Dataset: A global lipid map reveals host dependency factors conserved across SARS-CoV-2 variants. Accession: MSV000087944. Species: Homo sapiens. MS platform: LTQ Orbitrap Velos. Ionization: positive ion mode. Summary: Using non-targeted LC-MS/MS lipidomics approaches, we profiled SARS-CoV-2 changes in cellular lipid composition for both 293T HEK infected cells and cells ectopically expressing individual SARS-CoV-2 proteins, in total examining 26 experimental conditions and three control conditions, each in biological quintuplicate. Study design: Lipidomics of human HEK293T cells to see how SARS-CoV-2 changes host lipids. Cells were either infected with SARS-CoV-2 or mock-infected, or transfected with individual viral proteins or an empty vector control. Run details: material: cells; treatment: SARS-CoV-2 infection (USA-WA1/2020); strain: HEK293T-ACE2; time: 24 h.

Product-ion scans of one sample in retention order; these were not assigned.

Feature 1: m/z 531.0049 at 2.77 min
pk 104.993 14; pk 120.967 14; pk 144.985 16; pk 186.996 34; pk 202.970 36; pk 226.989 100; pk 241.005 4; pk 269.000 31; pk 284.973 15; pk 367.152 4

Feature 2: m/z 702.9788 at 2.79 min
pk 374.880 5; pk 456.865 5; pk 538.040 14; pk 538.967 79; pk 620.025 25; pk 620.978 100

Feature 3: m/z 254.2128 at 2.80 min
pk 137.036 12; pk 142.095 9; pk 150.063 8; pk 152.093 7; pk 166.041 7; pk 172.968 16; pk 181.139 5; pk 183.028 5; pk 184.175 18; pk 186.960 32; pk 192.045 4; pk 193.249 16; pk 196.084 10; pk 197.145 26; pk 208.249 7; pk 209.207 7; pk 219.179 5; pk 222.175 83; pk 226.197 17; pk 236.132 100

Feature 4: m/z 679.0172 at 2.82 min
pk 432.981 5; pk 514.116 17; pk 514.999 100; pk 597.011 13

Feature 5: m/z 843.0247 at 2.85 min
pk 514.864 37; pk 596.933 8; pk 677.711 10; pk 678.896 100; pk 759.439 4; pk 760.358 12; pk 761.000 32

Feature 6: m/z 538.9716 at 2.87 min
pk 292.890 14; pk 374.887 97; pk 455.704 6; pk 456.910 100

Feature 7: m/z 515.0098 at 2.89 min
pk 104.993 29; pk 186.996 100; pk 269.000 56

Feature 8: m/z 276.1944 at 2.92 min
pk 144.119 8; pk 150.124 4; pk 171.045 21; pk 176.052 4; pk 179.129 5; pk 191.126 8; pk 193.160 12; pk 194.165 5; pk 202.191 8; pk 218.126 100; pk 230.147 5; pk 231.163 7; pk 240.009 11; pk 240.997 5; pk 244.141 6; pk 245.081 6; pk 258.242 34; pk 259.243 63

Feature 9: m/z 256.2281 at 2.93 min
pk 238.218 11; pk 256.228 100

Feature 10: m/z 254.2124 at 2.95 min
pk 138.140 4; pk 157.027 4; pk 163.170 8; pk 165.162 5; pk 175.185 8; pk 180.154 8; pk 182.185 8; pk 191.768 5; pk 194.149 6; pk 195.182 6; pk 196.158 16; pk 197.218 15; pk 207.776 4; pk 219.142 7; pk 222.192 6; pk 225.101 8; pk 236.148 100; pk 237.184 16

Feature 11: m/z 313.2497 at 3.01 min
pk 250.149 9; pk 252.150 100; pk 268.150 64; pk 285.268 4; pk 295.191 15

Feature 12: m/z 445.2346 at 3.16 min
pk 123.047 17; pk 193.171 9; pk 245.178 9; pk 253.071 16; pk 255.079 16; pk 313.155 36; pk 315.127 10; pk 329.130 9; pk 333.126 35; pk 341.156 9; pk 357.152 15; pk 369.154 9; pk 371.335 22; pk 383.464 10; pk 384.319 31; pk 385.293 20; pk 387.210 20; pk 389.156 13; pk 398.230 9; pk 401.303 10; pk 409.283 13; pk 413.268 17; pk 417.174 10; pk 426.308 22; pk 427.304 100; pk 428.340 28; pk 429.196 54; pk 436.696 15

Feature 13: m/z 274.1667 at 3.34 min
pk 172.115 9; pk 228.229 7; pk 239.101 31; pk 246.182 5; pk 257.147 100

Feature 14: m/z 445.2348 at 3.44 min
pk 155.078 20; pk 173.119 15; pk 195.196 14; pk 203.038 8; pk 215.118 7; pk 239.088 22; pk 253.175 16; pk 273.206 8; pk 294.262 9; pk 297.087 8; pk 313.105 28; pk 319.268 9; pk 325.254 8; pk 330.237 10; pk 333.065 36; pk 343.273 10; pk 345.204 10; pk 368.935 9; pk 384.383 20; pk 385.311 12; pk 387.305 20; pk 389.201 8; pk 401.456 8; pk 403.352 8; pk 409.389 12; pk 427.248 100; pk 428.329 45; pk 429.207 40

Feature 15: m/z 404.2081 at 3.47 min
pk 111.045 5; pk 115.014 5; pk 137.143 5; pk 169.062 4; pk 183.112 4; pk 189.221 9; pk 195.200 6; pk 203.206 5; pk 212.172 8; pk 225.185 5; pk 264.276 6; pk 287.225 10; pk 301.302 20; pk 323.372 5; pk 325.316 5; pk 330.296 9; pk 341.188 66; pk 342.337 5; pk 343.376 69; pk 344.340 14; pk 346.155 6; pk 358.215 7; pk 359.257 9; pk 368.223 8; pk 369.165 10; pk 372.204 7; pk 386.259 64; pk 387.251 100

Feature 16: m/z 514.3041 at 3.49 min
pk 386.136 5; pk 451.428 5; pk 453.034 59; pk 453.817 15; pk 456.319 52; pk 469.326 4; pk 496.498 18; pk 497.343 38; pk 503.939 4; pk 505.214 100; pk 505.896 12

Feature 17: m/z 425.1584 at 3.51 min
pk 123.109 11; pk 179.215 9; pk 193.158 17; pk 223.170 8; pk 251.289 8; pk 256.142 9; pk 281.287 8; pk 289.176 16; pk 295.159 15; pk 297.262 7; pk 305.128 15; pk 311.181 16; pk 319.298 10; pk 323.362 12; pk 326.306 12; pk 337.367 13; pk 351.282 14; pk 363.400 8; pk 364.296 11; pk 365.276 36; pk 379.332 25; pk 380.337 8; pk 389.427 17; pk 395.239 7; pk 406.392 23; pk 407.359 100; pk 408.283 43; pk 416.680 11

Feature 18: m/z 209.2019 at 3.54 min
pk 208.171 17; pk 208.207 22; pk 209.118 1; pk 209.132 1; pk 209.153 1; pk 209.173 2; pk 209.202 100; pk 209.231 1; pk 209.238 1

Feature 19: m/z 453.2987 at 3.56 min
pk 209.198 7; pk 210.144 28; pk 226.156 6; pk 227.174 14; pk 244.164 7; pk 270.206 8; pk 365.244 6; pk 392.274 6; pk 393.206 13; pk 395.194 100; pk 407.356 7; pk 408.308 5; pk 409.286 5; pk 417.458 15; pk 434.274 13; pk 435.301 74; pk 436.373 15

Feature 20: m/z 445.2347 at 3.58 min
pk 111.044 41; pk 123.866 15; pk 129.055 18; pk 155.071 78; pk 173.082 100; pk 217.108 62; pk 255.159 33; pk 267.976 17; pk 320.830 15; pk 345.154 15; pk 425.720 15; pk 432.748 15

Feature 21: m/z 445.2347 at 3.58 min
pk 100.989 9; pk 129.091 11; pk 155.074 39; pk 165.156 9; pk 173.102 10; pk 177.098 12; pk 179.148 13; pk 205.136 9; pk 211.166 20; pk 217.135 35; pk 221.139 9; pk 240.986 12; pk 251.171 9; pk 253.292 19; pk 255.219 22; pk 297.219 11; pk 317.222 42; pk 333.074 23; pk 345.266 20; pk 352.329 13; pk 356.341 9; pk 364.438 11; pk 383.454 12; pk 384.402 24; pk 385.163 24; pk 401.258 100; pk 427.363 55; pk 428.830 55

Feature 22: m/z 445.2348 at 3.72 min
pk 108.979 22; pk 123.142 62; pk 151.944 16; pk 173.212 19; pk 211.100 16; pk 217.070 100; pk 233.292 24; pk 255.085 48; pk 255.803 19; pk 257.132 22; pk 297.150 31; pk 313.352 24; pk 315.217 30; pk 325.216 26; pk 327.318 23; pk 345.286 55; pk 357.223 70; pk 368.294 56; pk 384.466 46; pk 385.240 48; pk 389.480 69; pk 399.403 35; pk 400.310 37; pk 401.486 39; pk 413.470 43; pk 427.270 17; pk 428.340 73; pk 429.213 78

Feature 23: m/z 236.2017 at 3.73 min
pk 104.052 100; pk 122.074 4; pk 135.098 7; pk 151.159 12; pk 157.162 5; pk 159.144 16; pk 161.094 5; pk 166.020 14; pk 171.093 13; pk 175.005 5; pk 176.046 12; pk 177.156 5; pk 178.149 6; pk 180.183 9; pk 190.239 22; pk 218.163 79; pk 219.098 22

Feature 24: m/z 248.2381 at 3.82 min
pk 58.055 5; pk 156.139 100; pk 220.164 5; pk 230.149 11

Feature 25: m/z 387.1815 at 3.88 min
pk 105.021 100; pk 119.050 7; pk 126.969 12; pk 233.025 6; pk 245.075 5; pk 263.034 13; pk 265.065 9; pk 281.051 29; pk 326.256 10; pk 369.281 6

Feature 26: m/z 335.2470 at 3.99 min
pk 238.217 61; pk 274.194 100; pk 335.247 27

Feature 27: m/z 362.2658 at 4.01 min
pk 173.150 15; pk 202.188 13; pk 216.126 55; pk 231.136 26; pk 245.175 100; pk 299.252 63; pk 300.350 21; pk 301.243 52; pk 343.311 6; pk 344.259 14; pk 345.152 5

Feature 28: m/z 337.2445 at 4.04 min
pk 238.218 39; pk 276.191 100; pk 337.245 57

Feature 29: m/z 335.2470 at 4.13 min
pk 238.218 94; pk 274.195 100; pk 299.271 7; pk 335.248 30

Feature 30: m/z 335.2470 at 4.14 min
pk 238.191 10; pk 274.170 100; pk 299.210 15

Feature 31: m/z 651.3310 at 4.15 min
pk 325.191 26; pk 357.146 10; pk 389.287 9; pk 407.346 13; pk 409.058 10; pk 421.348 12; pk 445.168 8; pk 446.903 10; pk 465.210 12; pk 469.182 30; pk 483.172 9; pk 503.406 8; pk 519.401 18; pk 532.100 8; pk 535.450 12; pk 539.475 17; pk 562.613 10; pk 577.305 13; pk 588.636 11; pk 589.507 11; pk 591.391 40; pk 593.365 40; pk 595.271 17; pk 615.446 27; pk 617.668 9; pk 632.337 34; pk 633.392 100; pk 634.449 13

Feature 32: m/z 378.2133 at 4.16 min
pk 111.120 7; pk 115.044 7; pk 123.014 7; pk 139.046 6; pk 141.110 6; pk 158.973 8; pk 164.125 6; pk 194.898 6; pk 195.947 8; pk 233.156 10; pk 250.126 6; pk 253.271 5; pk 275.329 7; pk 279.195 6; pk 315.270 9; pk 316.314 12; pk 317.180 31; pk 318.274 25; pk 319.178 54; pk 320.251 10; pk 332.242 17; pk 333.282 12; pk 337.070 29; pk 342.315 15; pk 343.316 6; pk 346.339 7; pk 360.271 100; pk 361.265 13

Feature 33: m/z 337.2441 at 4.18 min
pk 238.218 100; pk 240.224 5; pk 276.191 84; pk 299.271 9; pk 337.245 27

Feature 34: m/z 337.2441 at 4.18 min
pk 238.225 13; pk 276.214 100; pk 299.304 22

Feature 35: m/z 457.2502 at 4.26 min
pk 123.096 18; pk 137.063 14; pk 181.117 14; pk 237.054 7; pk 253.039 8; pk 267.147 14; pk 275.173 8; pk 307.301 7; pk 309.309 12; pk 325.228 24; pk 327.321 9; pk 339.226 14; pk 341.240 12; pk 353.215 10; pk 359.279 13; pk 369.324 16; pk 371.142 8; pk 383.300 15; pk 394.364 10; pk 396.304 16; pk 397.206 35; pk 399.342 21; pk 411.353 26; pk 412.250 38; pk 413.362 11; pk 438.284 26; pk 439.306 100; pk 440.312 29

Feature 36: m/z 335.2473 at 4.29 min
pk 238.218 100; pk 274.194 99; pk 299.271 11; pk 335.247 29

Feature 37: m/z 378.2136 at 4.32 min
pk 97.096 15; pk 99.056 5; pk 111.137 6; pk 115.142 5; pk 123.076 10; pk 137.171 5; pk 157.178 6; pk 195.052 7; pk 196.065 10; pk 236.200 20; pk 289.211 7; pk 290.271 5; pk 302.150 5; pk 304.201 5; pk 315.199 16; pk 317.246 21; pk 318.313 15; pk 319.086 43; pk 320.216 6; pk 332.214 7; pk 333.261 10; pk 337.240 18; pk 342.380 21; pk 343.324 5; pk 346.140 5; pk 350.298 5; pk 360.236 100; pk 361.263 14

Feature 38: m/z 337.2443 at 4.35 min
pk 238.217 87; pk 276.191 100; pk 299.271 10; pk 337.245 26

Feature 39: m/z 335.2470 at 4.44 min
pk 238.218 52; pk 274.194 100; pk 299.271 9; pk 335.248 23

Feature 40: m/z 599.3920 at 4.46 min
pk 159.096 5; pk 166.126 7; pk 184.093 15; pk 202.020 7; pk 216.068 63; pk 298.180 100; pk 302.157 29; pk 311.086 29; pk 385.262 92; pk 416.170 46; pk 424.416 5; pk 431.101 5; pk 467.304 69; pk 499.321 26; pk 538.347 6; pk 541.065 8; pk 546.803 12; pk 581.351 14

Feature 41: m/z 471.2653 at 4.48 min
pk 102.094 1; pk 123.120 1; pk 184.170 1; pk 202.108 1; pk 302.198 1; pk 324.217 1; pk 331.188 4; pk 371.219 13; pk 415.246 1; pk 424.307 1; pk 443.234 2; pk 471.262 100

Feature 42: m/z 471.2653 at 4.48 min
pk 302.243 9; pk 331.136 20; pk 371.164 100; pk 415.320 6; pk 424.262 20; pk 453.297 15; pk 454.234 7; pk 471.265 63

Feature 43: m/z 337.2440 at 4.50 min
pk 238.217 43; pk 276.191 100; pk 299.271 8; pk 337.245 21

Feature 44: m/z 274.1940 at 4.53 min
pk 238.217 100; pk 274.195 69

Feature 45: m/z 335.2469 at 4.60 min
pk 238.217 23; pk 274.194 100; pk 299.270 6; pk 335.247 17

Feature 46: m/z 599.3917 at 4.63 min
pk 184.140 58; pk 216.077 24; pk 298.167 100; pk 302.143 10; pk 385.257 24; pk 459.374 5; pk 467.403 15; pk 499.298 30; pk 581.345 10

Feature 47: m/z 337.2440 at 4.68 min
pk 238.218 20; pk 276.191 100; pk 299.271 6; pk 337.245 17

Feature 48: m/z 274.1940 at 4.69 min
pk 238.217 35; pk 274.195 100

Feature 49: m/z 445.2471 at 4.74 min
pk 123.054 19; pk 137.035 10; pk 197.077 8; pk 237.098 8; pk 255.130 19; pk 261.177 8; pk 263.010 9; pk 269.279 8; pk 271.172 10; pk 313.267 16; pk 333.116 21; pk 357.190 11; pk 363.204 9; pk 382.361 9; pk 383.437 10; pk 384.367 18; pk 385.275 47; pk 387.260 14; pk 389.253 21; pk 399.425 12; pk 400.266 21; pk 401.308 11; pk 403.427 10; pk 409.350 20; pk 426.273 23; pk 427.293 100; pk 428.370 26; pk 429.112 28

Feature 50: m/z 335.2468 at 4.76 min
pk 238.218 20; pk 274.194 100; pk 299.270 6; pk 335.249 15

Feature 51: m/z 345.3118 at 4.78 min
pk 102.117 13; pk 119.075 50; pk 241.249 6; pk 242.216 8; pk 284.253 34; pk 327.299 100
